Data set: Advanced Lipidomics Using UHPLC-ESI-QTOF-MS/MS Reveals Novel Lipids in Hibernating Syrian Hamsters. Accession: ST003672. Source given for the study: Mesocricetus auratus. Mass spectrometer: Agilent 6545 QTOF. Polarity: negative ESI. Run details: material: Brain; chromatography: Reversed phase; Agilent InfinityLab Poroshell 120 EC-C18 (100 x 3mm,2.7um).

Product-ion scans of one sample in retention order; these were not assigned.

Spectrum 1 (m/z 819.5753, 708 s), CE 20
51.010(138)
59.015(246)
61.989(700)
176.110(129)
227.194(101)
236.090(106)
255.231(336)
256.236(130)
257.239(205)
284.270(149)
285.263(101)
347.057(104)
372.005(235)
383.030(140)
399.728(139)
446.706(110)
460.144(160)
564.013(104)
745.559(102)
745.616(140)
799.533(165)
819.572(999)

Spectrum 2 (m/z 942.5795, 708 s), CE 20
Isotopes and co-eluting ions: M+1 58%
42.001(77)
72.943(75)
95.973(66)
128.036(133)
130.945(71)
132.894(50)
141.016(999)
158.974(67)
282.288(50)
314.106(43)
331.262(70)
347.963(51)
511.012(47)
583.962(72)
673.395(51)
778.577(500)
779.586(48)
860.579(413)
860.643(49)
861.566(52)
894.367(43)
942.585(150)

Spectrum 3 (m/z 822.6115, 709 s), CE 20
71.015(14)
89.022(16)
141.020(16)
143.031(16)
160.970(13)
245.096(11)
270.103(10)
285.268(14)
318.058(12)
349.429(19)
381.742(26)
547.604(15)
575.143(11)
582.257(13)
586.230(10)
630.485(10)
748.579(11)
751.131(19)
786.642(186)
787.646(26)
820.221(14)
822.623(999)

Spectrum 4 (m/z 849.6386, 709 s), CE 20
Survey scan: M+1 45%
61.988(999)
789.653(89)
813.671(51)
849.641(539)

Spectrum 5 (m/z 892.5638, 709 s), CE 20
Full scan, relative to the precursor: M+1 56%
281.247(86)
309.278(198)
728.560(730)
729.559(132)
810.562(999)
811.565(124)
892.573(127)

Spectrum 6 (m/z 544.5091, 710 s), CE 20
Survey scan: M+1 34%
44.014(12)
54.989(16)
222.741(17)
232.022(24)
234.208(21)
260.250(20)
261.219(25)
266.325(8)
278.249(77)
283.263(25)
347.289(12)
403.237(8)
403.921(8)
449.788(8)
462.292(15)
485.252(36)
491.993(14)
493.572(14)
516.507(12)
528.869(11)
536.544(19)
544.509(999)

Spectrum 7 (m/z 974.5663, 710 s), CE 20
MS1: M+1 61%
126.971(102)
141.018(211)
168.903(101)
223.018(417)
281.249(204)
327.938(126)
373.811(196)
374.805(146)
427.125(107)
439.682(117)
453.392(229)
505.666(131)
509.447(140)
549.060(131)
636.737(320)
728.561(256)
810.558(999)
831.053(143)
893.077(92)
932.529(88)
971.762(92)
974.558(103)

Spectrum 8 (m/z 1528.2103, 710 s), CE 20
728.559(635)
729.559(41)
1528.210(999)

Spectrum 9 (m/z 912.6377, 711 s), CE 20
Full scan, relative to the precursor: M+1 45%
68.996(59)
112.985(999)
912.636(64)

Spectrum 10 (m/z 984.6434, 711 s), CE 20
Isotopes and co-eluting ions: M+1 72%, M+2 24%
100.933(147)
158.975(999)

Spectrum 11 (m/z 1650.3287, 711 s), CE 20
824.660(999)
825.664(138)
1650.328(465)

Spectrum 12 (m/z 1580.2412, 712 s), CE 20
309.282(33)
331.737(28)
414.905(41)
684.170(39)
701.188(29)
704.580(32)
754.574(679)
755.577(36)
1580.242(999)

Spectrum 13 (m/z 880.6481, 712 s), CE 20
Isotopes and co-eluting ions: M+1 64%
80.917(56)
798.646(394)
799.642(51)
820.628(999)
821.632(114)

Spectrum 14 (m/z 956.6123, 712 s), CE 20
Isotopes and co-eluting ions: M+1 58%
100.934(107)
130.944(999)
131.034(143)
156.983(41)
798.648(66)
824.660(79)

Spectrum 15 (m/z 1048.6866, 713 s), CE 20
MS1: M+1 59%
141.017(291)
223.020(662)
280.259(47)
450.356(53)
644.595(54)
824.661(999)
825.672(125)
846.643(90)
847.646(75)
906.669(47)
907.665(52)
928.644(350)
929.646(67)
988.674(200)

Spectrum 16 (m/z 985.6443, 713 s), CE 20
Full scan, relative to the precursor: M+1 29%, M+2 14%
100.933(140)
101.931(88)
141.019(41)
158.975(999)
159.976(454)
186.078(67)
821.629(58)
904.612(41)

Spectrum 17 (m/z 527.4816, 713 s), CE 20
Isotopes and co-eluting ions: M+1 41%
59.011(6)
141.014(13)
211.131(7)
227.071(5)
239.983(9)
275.163(8)
428.814(6)
467.447(9)
517.099(6)
527.482(999)

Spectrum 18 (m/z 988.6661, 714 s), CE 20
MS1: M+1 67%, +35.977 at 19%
101.025(41)
356.158(40)
395.379(49)
568.439(42)
824.661(999)
824.944(44)
825.573(47)
825.660(236)
846.635(152)
906.646(58)
928.642(363)
929.652(68)

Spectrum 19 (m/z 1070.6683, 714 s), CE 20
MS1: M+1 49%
172.067(56)
207.125(65)
256.717(72)
261.082(112)
273.034(88)
321.028(74)
330.795(59)
651.952(70)
683.623(65)
733.403(121)
824.660(122)
842.100(79)
846.641(999)
847.645(71)
890.685(57)
900.195(67)
906.664(381)
907.675(67)
909.131(61)
928.635(82)
1010.647(663)
1011.652(229)

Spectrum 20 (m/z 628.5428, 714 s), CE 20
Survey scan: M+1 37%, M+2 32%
43.991(124)
59.013(526)
84.951(54)
249.138(113)
314.924(48)
324.292(298)
391.292(159)
416.852(38)
425.246(160)
441.258(196)
461.829(125)
488.482(38)
494.662(66)
528.573(135)
547.263(123)
567.543(75)
628.545(999)

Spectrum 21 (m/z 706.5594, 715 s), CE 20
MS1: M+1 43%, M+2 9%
59.013(104)
68.995(181)
112.985(999)

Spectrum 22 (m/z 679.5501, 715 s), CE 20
59.014(885)
618.582(74)
619.586(999)
620.587(57)

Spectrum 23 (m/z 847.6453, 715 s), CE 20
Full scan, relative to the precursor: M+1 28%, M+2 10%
61.988(87)
78.958(18)
115.998(10)
227.196(14)
228.102(13)
255.230(19)
283.263(10)
318.970(13)
388.723(13)
398.346(16)
563.477(21)
772.631(22)
773.594(15)
773.639(54)
774.597(38)
797.652(163)
798.656(19)
809.665(21)
810.347(14)
839.520(15)
843.875(12)
847.644(999)

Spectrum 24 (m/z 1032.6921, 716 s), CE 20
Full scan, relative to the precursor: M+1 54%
112.986(49)
141.017(518)
223.019(999)
808.665(178)
912.645(50)
972.674(70)

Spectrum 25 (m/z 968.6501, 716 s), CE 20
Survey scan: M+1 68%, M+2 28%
100.933(240)
141.017(42)
158.975(999)
848.663(47)

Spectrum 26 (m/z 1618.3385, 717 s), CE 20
113.219(90)
128.677(90)
214.237(98)
324.216(53)
381.671(104)
393.851(111)
413.871(100)
451.987(74)
455.162(58)
459.814(92)
465.548(72)
556.282(85)
558.144(78)
603.177(70)
733.020(66)
801.656(57)
808.666(999)
816.572(71)
1289.480(86)
1399.196(147)
1592.828(82)
1618.339(664)

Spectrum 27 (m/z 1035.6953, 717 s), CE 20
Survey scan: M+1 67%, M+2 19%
59.013(158)
68.995(224)
112.985(874)
113.989(197)
141.015(999)
171.101(59)
217.059(110)
223.019(845)
224.024(46)
225.991(108)
226.012(101)
378.771(63)
415.385(45)
457.932(81)
504.778(46)
701.731(84)
797.652(163)
812.644(68)
832.757(42)
871.687(231)
953.705(88)
1035.698(174)

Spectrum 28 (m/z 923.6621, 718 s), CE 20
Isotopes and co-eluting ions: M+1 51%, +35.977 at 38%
68.997(53)
95.976(105)
112.985(999)
113.990(75)
114.019(40)
141.015(60)
197.880(45)
278.185(41)
712.024(65)
801.666(49)

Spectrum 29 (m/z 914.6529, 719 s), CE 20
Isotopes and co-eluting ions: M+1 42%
68.995(68)
112.985(999)
914.652(69)

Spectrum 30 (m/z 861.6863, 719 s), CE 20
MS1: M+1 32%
89.024(42)
801.665(999)
802.664(56)

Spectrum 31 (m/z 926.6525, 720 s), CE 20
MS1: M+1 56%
68.996(48)
112.986(999)
926.655(69)

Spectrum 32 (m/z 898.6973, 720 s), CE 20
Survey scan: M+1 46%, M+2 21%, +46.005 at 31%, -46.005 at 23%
112.986(125)
838.676(999)
839.679(124)

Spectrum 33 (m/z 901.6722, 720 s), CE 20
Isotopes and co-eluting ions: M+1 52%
61.988(999)
130.939(56)
141.018(64)
751.864(54)
811.683(59)
827.636(352)
828.644(68)
901.670(612)

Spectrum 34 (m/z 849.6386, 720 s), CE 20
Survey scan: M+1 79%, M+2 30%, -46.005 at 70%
61.989(109)
89.025(24)
202.182(15)
275.244(9)
284.259(15)
361.781(12)
365.658(8)
375.665(20)
386.053(10)
537.399(13)
673.887(9)
675.571(11)
708.153(12)
775.600(30)
776.616(9)
795.323(15)
811.725(9)
812.652(19)
813.666(187)
814.657(22)
846.008(10)
849.644(999)

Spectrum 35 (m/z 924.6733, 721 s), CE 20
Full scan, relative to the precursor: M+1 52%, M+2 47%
68.996(58)
112.985(999)

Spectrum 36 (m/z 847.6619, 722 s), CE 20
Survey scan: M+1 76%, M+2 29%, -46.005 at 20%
59.016(35)
61.988(857)
255.231(76)
256.236(41)
773.650(89)
787.673(96)
847.662(999)

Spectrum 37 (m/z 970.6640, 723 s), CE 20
100.933(336)
141.016(82)
156.978(46)
158.975(999)
159.975(56)
214.756(41)
243.994(47)
305.214(72)
478.724(50)
670.437(41)
910.656(101)

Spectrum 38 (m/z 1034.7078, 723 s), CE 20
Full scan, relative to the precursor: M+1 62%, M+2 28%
68.996(178)
112.985(999)
113.989(75)
141.017(88)
223.019(245)
810.682(58)

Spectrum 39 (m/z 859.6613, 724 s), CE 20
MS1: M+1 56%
61.989(999)
785.653(96)
799.674(76)
800.659(76)
859.661(332)

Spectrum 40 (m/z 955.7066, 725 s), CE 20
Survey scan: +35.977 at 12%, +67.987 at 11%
59.013(59)
127.055(76)
130.942(49)
141.016(999)
283.265(112)
343.324(40)
405.880(40)
411.068(42)
548.534(48)
799.670(81)
814.678(165)
836.658(539)
873.702(94)
896.680(198)
955.709(152)

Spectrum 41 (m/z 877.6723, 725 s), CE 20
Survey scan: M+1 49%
61.989(999)
817.686(48)
877.673(320)

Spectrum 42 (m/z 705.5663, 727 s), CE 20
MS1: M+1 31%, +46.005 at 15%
59.014(999)
283.261(159)
459.204(50)
593.963(65)
645.609(45)
646.614(197)
668.211(52)

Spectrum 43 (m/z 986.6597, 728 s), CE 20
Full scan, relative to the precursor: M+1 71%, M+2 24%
100.934(181)
158.975(999)

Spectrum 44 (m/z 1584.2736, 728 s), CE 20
71.793(134)
118.360(82)
118.670(83)
138.806(85)
151.395(68)
163.217(98)
225.088(116)
292.721(75)
450.946(82)
500.141(108)
521.693(118)
574.178(79)
670.557(69)
756.590(382)
809.339(112)
987.966(66)
1089.120(90)
1300.710(95)
1537.321(70)
1571.419(74)
1574.244(175)
1584.273(999)

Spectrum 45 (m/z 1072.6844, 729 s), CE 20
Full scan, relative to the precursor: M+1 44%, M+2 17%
119.946(91)
277.709(53)
366.163(42)
374.771(84)
381.060(76)
395.674(55)
408.389(61)
510.004(84)
745.625(49)
755.603(50)
816.671(45)
826.679(184)
848.658(838)
849.663(205)
889.019(77)
908.685(77)
909.773(42)
930.656(75)
1012.663(999)
1012.754(85)
1013.668(197)
1020.743(58)

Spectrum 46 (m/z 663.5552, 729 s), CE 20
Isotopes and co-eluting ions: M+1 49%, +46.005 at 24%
59.013(999)
255.231(61)

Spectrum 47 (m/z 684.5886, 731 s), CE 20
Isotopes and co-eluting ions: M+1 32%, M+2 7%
59.014(322)
61.019(47)
61.989(999)
62.041(44)
520.154(48)
624.593(72)
684.587(691)

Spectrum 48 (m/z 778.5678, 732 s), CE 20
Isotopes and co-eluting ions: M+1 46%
61.988(231)
100.933(514)
130.944(999)
131.035(145)
718.593(114)

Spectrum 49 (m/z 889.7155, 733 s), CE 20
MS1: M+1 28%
829.697(999)
830.698(82)

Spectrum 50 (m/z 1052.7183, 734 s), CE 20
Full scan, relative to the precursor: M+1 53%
130.945(123)
141.016(509)
210.963(93)
223.019(822)
255.236(48)
455.220(56)
462.778(54)
543.181(45)
828.694(999)
829.693(228)
839.066(52)
850.675(117)
910.697(137)
932.677(274)
932.732(59)
954.755(61)
992.696(217)
993.692(47)

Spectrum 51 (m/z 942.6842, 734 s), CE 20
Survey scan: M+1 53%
112.985(999)
130.943(60)
141.016(122)
942.687(170)

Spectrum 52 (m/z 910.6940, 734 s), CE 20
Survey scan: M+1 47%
80.915(54)
99.023(45)
112.982(72)
141.018(67)
828.690(236)
850.675(999)
910.694(71)

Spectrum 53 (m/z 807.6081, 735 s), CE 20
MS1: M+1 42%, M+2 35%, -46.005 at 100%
60.018(87)
100.930(169)
101.934(132)
112.986(178)
129.020(66)
158.974(999)
159.975(214)
211.236(64)
291.849(136)
295.188(119)
305.000(52)
343.335(96)
345.678(53)
478.503(57)
523.361(60)
581.896(66)
582.952(100)
675.316(57)
675.976(58)
688.239(81)
791.999(54)
807.610(746)

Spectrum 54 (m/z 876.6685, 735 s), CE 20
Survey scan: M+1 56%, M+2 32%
61.989(643)
135.996(50)
179.050(55)
196.956(43)
252.275(50)
311.295(41)
347.192(38)
359.247(39)
410.723(43)
548.173(49)
645.421(67)
678.310(46)
714.063(38)
777.372(46)
794.596(38)
802.631(211)
803.634(37)
816.700(42)
832.916(36)
840.689(156)
841.679(43)
876.672(999)

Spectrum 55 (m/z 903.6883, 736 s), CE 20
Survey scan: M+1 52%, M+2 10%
61.988(999)
255.230(85)
309.257(44)
464.978(43)
647.620(148)
663.862(51)
697.364(57)
829.650(862)
830.642(51)
843.654(62)
843.697(84)
889.787(44)
903.685(285)

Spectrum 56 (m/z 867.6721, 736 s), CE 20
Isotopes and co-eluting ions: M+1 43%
59.015(153)
63.935(77)
72.961(96)
86.066(90)
293.704(120)
338.889(93)
409.249(127)
467.560(148)
508.273(114)
532.223(65)
560.010(78)
659.178(101)
690.308(68)
693.974(788)
709.920(163)
781.662(60)
807.580(71)
807.758(75)
829.702(156)
830.703(84)
832.507(67)
867.670(999)

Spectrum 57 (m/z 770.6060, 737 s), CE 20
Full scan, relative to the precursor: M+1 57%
59.014(48)
61.017(76)
103.042(42)
309.278(133)
325.312(138)
325.338(53)
347.012(82)
385.694(46)
442.996(48)
484.398(49)
506.988(63)
525.006(98)
527.567(45)
552.998(62)
578.331(84)
593.003(54)
607.033(45)
710.667(163)
711.430(61)
713.294(51)
767.551(73)
770.606(999)

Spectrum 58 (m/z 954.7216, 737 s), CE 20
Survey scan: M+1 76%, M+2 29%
112.984(50)
141.016(999)
305.216(46)
812.698(68)
834.679(102)
894.699(219)
895.695(44)

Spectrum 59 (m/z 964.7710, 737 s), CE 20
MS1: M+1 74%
61.989(22)
210.838(22)
212.968(24)
256.236(18)
281.248(67)
285.121(43)
307.266(21)
411.654(19)
423.864(27)
522.876(22)
543.984(40)
567.287(25)
573.253(21)
674.008(20)
718.902(18)
725.971(29)
800.623(21)
800.993(21)
832.926(19)
854.610(32)
882.619(25)
964.772(999)

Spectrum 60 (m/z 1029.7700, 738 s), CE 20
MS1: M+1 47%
215.092(55)
216.011(125)
223.953(74)
252.214(64)
270.885(97)
381.325(60)
398.783(78)
505.479(174)
508.780(64)
536.697(50)
539.602(77)
612.658(50)
632.124(135)
691.358(76)
778.275(57)
816.750(53)
855.977(280)
874.328(86)
898.062(115)
919.164(104)
1007.562(59)
1029.770(999)
